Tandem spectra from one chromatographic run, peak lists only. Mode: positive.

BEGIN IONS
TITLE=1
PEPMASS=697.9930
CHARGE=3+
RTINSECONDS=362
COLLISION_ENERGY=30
762.420 100
266.126 95
902.923 93
663.373 93
157.096 84
966.945 67
888.909 66
967.430 65
1776.499 61
242.148 57
872.891 57
592.314 56
684.256 55
365.340 50
END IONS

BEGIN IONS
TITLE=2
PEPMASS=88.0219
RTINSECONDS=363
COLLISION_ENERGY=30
70.066 100
72.999 8
69.071 6
56.050 4
END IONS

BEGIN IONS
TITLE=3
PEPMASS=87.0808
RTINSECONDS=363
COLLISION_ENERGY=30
70.066 100
69.071 40
72.999 16
56.051 10
59.050 3
END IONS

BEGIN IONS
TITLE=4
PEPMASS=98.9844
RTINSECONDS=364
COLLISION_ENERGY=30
98.984 100
71.050 2
83.013 1
70.066 1
55.019 1
82.030 1
81.071 1
78.058 1
END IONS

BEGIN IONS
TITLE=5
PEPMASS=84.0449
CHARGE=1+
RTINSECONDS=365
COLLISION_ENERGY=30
84.045 100
56.050 18
55.055 1
56.965 1
END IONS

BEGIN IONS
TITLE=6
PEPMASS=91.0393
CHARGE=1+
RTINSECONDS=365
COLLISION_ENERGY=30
72.082 100
59.031 14
77.042 7
73.085 6
70.066 6
65.039 4
81.057 3
END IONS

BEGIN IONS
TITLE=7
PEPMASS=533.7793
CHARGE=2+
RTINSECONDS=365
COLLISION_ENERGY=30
136.076 100
84.082 38
182.082 36
165.054 25
87.056 23
542.333 19
216.098 18
443.259 18
74.061 17
315.169 14
262.072 12
129.102 11
279.099 11
613.370 11
END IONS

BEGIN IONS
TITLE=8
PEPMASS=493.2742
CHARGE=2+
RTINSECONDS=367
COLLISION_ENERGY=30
436.730 100
493.271 68
427.730 39
86.097 32
215.138 28
437.232 25
726.392 24
70.066 22
428.226 20
197.128 19
378.732 10
613.310 9
111.169 9
102.056 8
END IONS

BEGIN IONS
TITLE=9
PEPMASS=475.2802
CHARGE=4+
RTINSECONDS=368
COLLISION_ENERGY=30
359.192 100
563.346 84
404.599 72
563.851 39
549.355 38
213.088 38
430.233 36
404.268 36
398.592 36
529.307 27
685.906 24
369.899 21
660.337 21
231.098 20
END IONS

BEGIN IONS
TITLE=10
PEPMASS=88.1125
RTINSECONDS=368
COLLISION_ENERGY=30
70.066 100
72.999 10
56.050 4
END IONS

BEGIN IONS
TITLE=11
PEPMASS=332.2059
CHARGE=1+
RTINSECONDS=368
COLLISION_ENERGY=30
98.984 100
70.066 83
219.079 75
156.065 38
140.144 35
130.142 31
55.985 29
END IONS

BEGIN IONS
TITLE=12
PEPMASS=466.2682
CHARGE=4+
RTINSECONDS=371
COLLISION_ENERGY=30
129.103 100
130.086 22
695.895 22
696.400 21
687.390 20
672.890 18
686.895 15
631.842 14
478.930 13
637.361 12
530.638 11
147.112 11
722.397 11
573.823 9
END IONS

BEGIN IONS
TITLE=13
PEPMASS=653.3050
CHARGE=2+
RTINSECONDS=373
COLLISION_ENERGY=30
944.456 100
263.089 58
945.473 40
1015.542 37
148.060 35
686.371 35
815.413 34
102.055 34
245.076 33
916.463 27
1043.515 16
1016.522 16
130.051 15
185.056 14
END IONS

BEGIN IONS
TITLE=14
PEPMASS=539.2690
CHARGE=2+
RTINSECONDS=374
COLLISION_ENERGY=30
597.353 100
569.351 57
233.130 53
829.454 43
221.076 39
498.317 31
570.345 22
261.125 21
526.305 20
86.097 20
251.102 19
134.045 19
830.475 17
413.226 16
END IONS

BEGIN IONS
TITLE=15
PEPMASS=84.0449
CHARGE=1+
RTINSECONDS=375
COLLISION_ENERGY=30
84.045 100
56.050 19
55.055 9
71.952 1
END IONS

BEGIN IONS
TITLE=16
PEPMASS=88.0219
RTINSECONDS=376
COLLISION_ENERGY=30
70.066 100
72.999 8
69.071 6
56.051 4
END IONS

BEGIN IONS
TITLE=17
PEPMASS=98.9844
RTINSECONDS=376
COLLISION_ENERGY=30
98.984 100
71.050 2
70.066 2
81.070 1
72.938 1
56.051 1
55.055 1
66.909 1
END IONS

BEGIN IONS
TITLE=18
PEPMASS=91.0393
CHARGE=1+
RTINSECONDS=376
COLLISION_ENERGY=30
72.082 100
59.031 12
70.066 9
73.046 8
65.039 7
77.042 4
55.895 3
69.023 3
END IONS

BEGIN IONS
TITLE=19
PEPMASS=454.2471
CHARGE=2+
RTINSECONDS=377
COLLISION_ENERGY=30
86.097 100
136.076 49
129.102 30
315.131 24
249.158 22
204.134 17
244.093 17
631.348 7
478.195 7
242.187 7
84.081 7
278.112 6
317.216 5
407.159 5
END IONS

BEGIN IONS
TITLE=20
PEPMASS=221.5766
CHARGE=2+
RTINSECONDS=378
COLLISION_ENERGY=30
148.051 100
295.093 48
130.051 36
148.553 20
84.045 20
313.102 9
120.045 8
102.056 7
296.095 7
161.096 6
70.991 5
176.058 5
177.129 5
178.123 4
END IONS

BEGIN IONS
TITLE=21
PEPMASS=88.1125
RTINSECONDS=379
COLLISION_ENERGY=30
70.066 100
72.999 8
56.051 3
72.045 3
END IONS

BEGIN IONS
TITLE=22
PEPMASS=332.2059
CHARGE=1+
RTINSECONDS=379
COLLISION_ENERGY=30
98.984 100
177.068 53
58.066 38
87.045 38
88.076 35
127.076 35
132.028 30
240.078 29
117.074 29
187.006 28
70.066 26
END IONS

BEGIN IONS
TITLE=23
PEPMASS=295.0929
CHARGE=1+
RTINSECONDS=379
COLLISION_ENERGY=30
295.093 100
120.045 46
176.056 39
166.087 5
END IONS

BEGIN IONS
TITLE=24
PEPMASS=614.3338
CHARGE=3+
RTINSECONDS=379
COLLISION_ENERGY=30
684.900 100
685.409 73
685.913 25
136.061 19
571.820 19
628.362 18
797.467 16
797.958 12
199.181 12
214.035 11
676.396 11
741.937 11
628.855 11
676.880 11
END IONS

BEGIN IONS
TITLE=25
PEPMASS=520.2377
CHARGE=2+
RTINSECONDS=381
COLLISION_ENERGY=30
86.097 100
177.086 96
136.076 46
159.076 18
90.055 17
84.081 15
129.102 14
750.307 13
201.122 9
733.273 9
87.100 9
131.082 8
462.156 8
479.189 8
END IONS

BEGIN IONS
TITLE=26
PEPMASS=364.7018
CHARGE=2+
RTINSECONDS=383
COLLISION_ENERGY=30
116.071 100
70.066 53
613.342 42
541.348 22
120.081 18
631.345 17
284.170 17
240.653 15
307.173 14
293.174 13
470.312 13
614.339 12
284.670 11
498.308 10
END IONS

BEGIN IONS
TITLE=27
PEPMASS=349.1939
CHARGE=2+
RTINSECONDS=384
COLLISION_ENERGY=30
70.066 100
304.135 74
286.124 55
389.220 39
272.108 38
181.116 29
88.076 22
254.102 21
285.131 18
195.114 17
242.119 16
104.071 16
213.123 15
303.144 13
END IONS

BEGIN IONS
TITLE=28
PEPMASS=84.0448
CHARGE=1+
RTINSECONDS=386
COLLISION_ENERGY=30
84.045 100
56.051 20
55.055 2
71.953 1
END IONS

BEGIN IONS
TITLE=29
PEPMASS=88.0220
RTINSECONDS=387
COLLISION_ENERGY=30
70.066 100
72.999 10
69.071 5
56.050 4
END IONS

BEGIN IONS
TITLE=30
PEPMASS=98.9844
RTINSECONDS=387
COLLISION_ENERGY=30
98.984 100
71.050 2
81.071 1
70.066 1
83.086 1
55.055 1
57.034 1
56.050 1
69.034 1
72.936 1
END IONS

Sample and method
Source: Homo sapiens
Mass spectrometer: Agilent 6545 QTOF
This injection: strain: MDA-MB-231; genotype: control (empty vector); extract: 80% methanol; material: breast cancer cells; chromatography: Reversed phase; Agilent InfityLab Poroshell 120 SB-C18 (100 x 2.1mm, 2.7um)
Dataset: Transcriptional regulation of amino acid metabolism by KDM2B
